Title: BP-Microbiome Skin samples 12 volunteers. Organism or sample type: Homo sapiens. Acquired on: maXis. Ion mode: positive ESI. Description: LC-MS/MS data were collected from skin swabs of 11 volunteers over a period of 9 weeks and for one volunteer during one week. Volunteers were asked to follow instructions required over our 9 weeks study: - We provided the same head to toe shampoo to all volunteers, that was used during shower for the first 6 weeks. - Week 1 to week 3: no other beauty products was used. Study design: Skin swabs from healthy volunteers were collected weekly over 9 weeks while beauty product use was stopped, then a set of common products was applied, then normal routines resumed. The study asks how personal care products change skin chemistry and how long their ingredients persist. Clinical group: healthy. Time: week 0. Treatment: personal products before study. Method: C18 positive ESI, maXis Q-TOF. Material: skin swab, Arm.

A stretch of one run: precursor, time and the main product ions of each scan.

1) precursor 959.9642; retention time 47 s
{"masses": [176.0988, 217.0680, 226.0600, 291.9492, 293.0987, 310.1030, 331.0429, 340.1544, 506.0314, 546.8132, 598.7778, 614.8442, 633.9182, 648.6680, 668.0707, 681.3566, 692.8831, 701.8441, 702.8926, 710.5660, 715.1943, 749.8737, 794.8566, 814.8490, 836.3022, 840.8327, 875.8511, 882.6948, 956.8596, 959.9581],
 "heights": [21.7, 22.3, 12.5, 31.5, 25.0, 17.9, 28.3, 27.2, 20.7, 19.0, 18.5, 21.7, 42.9, 24.5, 14.7, 25.0, 18.5, 32.1, 21.7, 30.4, 7.6, 22.8, 17.4, 28.3, 12.5, 8.2, 22.8, 13.6, 7.6, 100.0]}

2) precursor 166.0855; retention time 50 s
{"masses": [84.9559, 109.0750, 120.0790, 120.1040, 125.9862, 127.9416, 129.9342, 143.9938, 149.1294, 166.0839],
 "heights": [20.0, 27.6, 100.0, 31.9, 17.1, 31.4, 25.2, 25.7, 24.8, 57.6]}

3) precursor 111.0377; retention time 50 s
{"masses": [88.0217, 96.0090, 99.0124, 99.1014, 106.0219],
 "heights": [98.7, 100.0, 79.7, 13.9, 98.7]}

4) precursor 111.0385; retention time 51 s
{"masses": [87.0056, 97.0285, 99.0117, 100.0178],
 "heights": [100.0, 23.7, 82.7, 43.2]}

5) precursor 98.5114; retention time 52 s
{"masses": [95.5304, 98.5100],
 "heights": [19.5, 100.0]}

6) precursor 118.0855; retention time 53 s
{"masses": [117.0533, 118.0512, 118.0865, 118.1203],
 "heights": [30.1, 23.8, 100.0, 30.1]}

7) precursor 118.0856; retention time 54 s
{"masses": [100.9523, 118.0856],
 "heights": [25.4, 100.0]}

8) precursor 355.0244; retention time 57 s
{"masses": [84.0421, 95.9310, 144.9542, 153.8340, 161.0270, 163.0337, 167.0174, 181.0448, 185.0170, 192.0150, 192.8284, 197.0946, 199.0587, 204.0426, 214.9903, 219.0845, 224.8509, 249.0385, 251.0029, 253.8708, 267.0390, 287.9512, 292.0338, 293.1696, 309.1022, 310.0162, 311.0322, 312.0134, 313.0255, 336.0199, 337.0101, 338.0198, 339.0330, 347.0113, 353.0251, 355.0201],
 "heights": [36.3, 38.1, 28.6, 18.5, 26.8, 25.6, 29.8, 31.5, 18.5, 25.0, 21.4, 24.4, 29.8, 31.0, 33.9, 17.9, 22.6, 31.0, 31.5, 31.5, 33.9, 38.1, 30.3, 25.0, 32.2, 26.8, 29.8, 29.2, 19.6, 32.2, 51.8, 16.7, 27.4, 36.9, 25.0, 100.0]}

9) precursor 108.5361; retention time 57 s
{"masses": [96.0050, 97.0284, 97.5139, 98.4927, 98.5115, 98.5756],
 "heights": [20.8, 18.1, 43.0, 20.5, 100.0, 8.2]}

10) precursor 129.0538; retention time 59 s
{"masses": [95.9505, 98.5144, 107.5151, 126.5176],
 "heights": [3.8, 100.0, 41.9, 8.1]}

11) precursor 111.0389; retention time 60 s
{"masses": [79.0186, 87.0028, 88.0209, 96.0098, 97.0281, 99.0138, 99.0894, 100.0117],
 "heights": [68.4, 82.3, 83.5, 100.0, 98.7, 72.2, 15.2, 65.8]}

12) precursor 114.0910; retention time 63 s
{"masses": [96.0810, 114.0918],
 "heights": [18.8, 100.0]}

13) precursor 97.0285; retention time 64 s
{"masses": [81.2071, 97.0272],
 "heights": [5.4, 100.0]}

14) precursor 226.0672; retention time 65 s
{"masses": [97.0970, 111.1149, 111.9883, 121.9666, 153.0904, 179.9765, 183.9263, 184.0692, 185.0252, 186.9582, 226.0693],
 "heights": [14.6, 46.3, 33.3, 55.3, 47.1, 39.8, 50.4, 45.5, 43.9, 43.9, 100.0]}

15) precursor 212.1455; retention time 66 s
{"masses": [84.9686, 95.0491, 97.9864, 107.0683, 125.9838, 133.0852, 139.9764, 149.9363, 153.0475, 165.0987, 193.1212, 193.9980, 194.1475, 195.1182, 196.1247],
 "heights": [11.1, 42.7, 44.4, 40.2, 100.0, 43.6, 46.1, 52.1, 23.1, 40.2, 43.6, 44.4, 34.2, 46.1, 25.6]}

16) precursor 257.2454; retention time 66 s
{"masses": [85.0988, 86.8758, 90.0561, 103.0725, 119.0533, 125.1129, 126.0508, 135.1211, 153.1322, 179.9951, 187.0533, 192.0536, 212.0594, 216.0459, 218.9404, 221.0161, 221.0723, 238.2317, 239.0301, 239.1618, 240.1502, 255.1616, 257.2450],
 "heights": [22.9, 14.7, 24.7, 24.2, 28.1, 24.2, 26.4, 39.0, 23.4, 29.0, 22.9, 16.0, 31.6, 25.5, 22.1, 23.4, 18.2, 16.5, 18.2, 17.3, 18.6, 16.0, 100.0]}

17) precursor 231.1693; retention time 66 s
{"masses": [101.0722, 105.1108, 112.0745, 118.0835, 119.0923, 132.0986, 136.9193, 170.0886, 172.0978, 185.0035, 185.1144, 188.1233, 195.9632, 204.9666, 211.9379, 224.0408, 231.1699],
 "heights": [38.1, 9.7, 43.9, 25.2, 38.1, 16.8, 32.9, 31.0, 56.2, 47.8, 35.5, 27.7, 11.0, 29.0, 3.9, 30.3, 100.0]}

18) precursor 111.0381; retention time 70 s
{"masses": [87.0049, 88.0267, 97.0284, 99.0120, 108.0186],
 "heights": [65.2, 66.1, 70.6, 100.0, 51.8]}

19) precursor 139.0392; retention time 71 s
{"masses": [83.0844, 93.0729, 98.9558, 102.9718, 114.0891, 115.9696, 116.9779, 120.9784, 121.0396, 124.9795, 126.9652, 139.0372],
 "heights": [69.2, 59.0, 73.1, 60.3, 48.7, 69.2, 100.0, 66.7, 84.7, 83.4, 82.1, 74.4]}

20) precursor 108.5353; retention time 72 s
{"masses": [89.5088, 98.5108, 98.6230, 98.6388, 100.4277],
 "heights": [18.8, 100.0, 7.3, 10.8, 6.1]}

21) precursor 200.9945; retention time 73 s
{"masses": [107.0560, 112.0704, 133.9880, 137.0962, 138.9857, 141.9590, 158.9577, 159.9727, 162.0087, 169.0351, 169.9513, 176.9624, 177.9784, 182.9597, 184.0908, 186.1111],
 "heights": [44.8, 37.9, 50.9, 43.1, 37.9, 39.6, 20.7, 33.6, 56.9, 37.1, 31.0, 38.8, 100.0, 34.5, 24.1, 63.8]}

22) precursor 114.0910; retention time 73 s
{"masses": [92.0441, 114.0921],
 "heights": [26.3, 100.0]}

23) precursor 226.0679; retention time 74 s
{"masses": [97.0794, 113.9682, 118.9405, 131.0474, 133.1035, 133.9811, 140.0705, 141.9590, 157.9892, 160.9716, 161.9618, 164.1092, 169.0842, 199.9601, 200.0254, 201.9440, 208.0002, 226.0687],
 "heights": [25.4, 30.2, 11.8, 24.3, 25.4, 39.6, 22.5, 27.2, 25.4, 23.7, 25.4, 40.2, 31.4, 23.7, 34.9, 36.1, 21.9, 100.0]}

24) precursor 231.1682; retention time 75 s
{"masses": [117.0704, 132.1145, 142.9555, 148.0847, 155.9965, 172.0917, 173.0962, 176.9675, 177.1712, 190.9644, 205.0291, 208.0116, 212.1172, 226.0358, 229.2179, 231.1705],
 "heights": [35.2, 34.6, 29.6, 34.6, 25.3, 28.4, 27.1, 27.1, 51.2, 39.5, 31.5, 35.2, 27.8, 33.3, 22.2, 100.0]}

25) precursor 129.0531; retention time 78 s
{"masses": [98.0080, 109.0231, 110.0613, 111.0814, 126.0330, 129.0530],
 "heights": [91.3, 88.4, 97.1, 68.1, 75.3, 100.0]}

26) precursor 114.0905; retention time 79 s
{"masses": [96.0792, 114.0903],
 "heights": [14.5, 100.0]}

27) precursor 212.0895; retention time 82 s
{"masses": [113.9639, 130.0866, 142.9627, 193.1185, 195.1236, 206.0296, 212.0856],
 "heights": [39.4, 53.8, 41.7, 35.6, 45.5, 31.8, 100.0]}

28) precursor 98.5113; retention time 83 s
{"masses": [88.0303, 89.5005, 98.5112],
 "heights": [50.7, 38.9, 100.0]}

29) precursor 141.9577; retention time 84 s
{"masses": [82.0253, 111.0414, 118.9579, 125.0618, 125.1018, 136.0114],
 "heights": [83.1, 54.5, 100.0, 42.8, 49.1, 47.3]}

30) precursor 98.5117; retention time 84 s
{"masses": [87.5070, 89.5043, 98.5115],
 "heights": [49.2, 44.9, 100.0]}
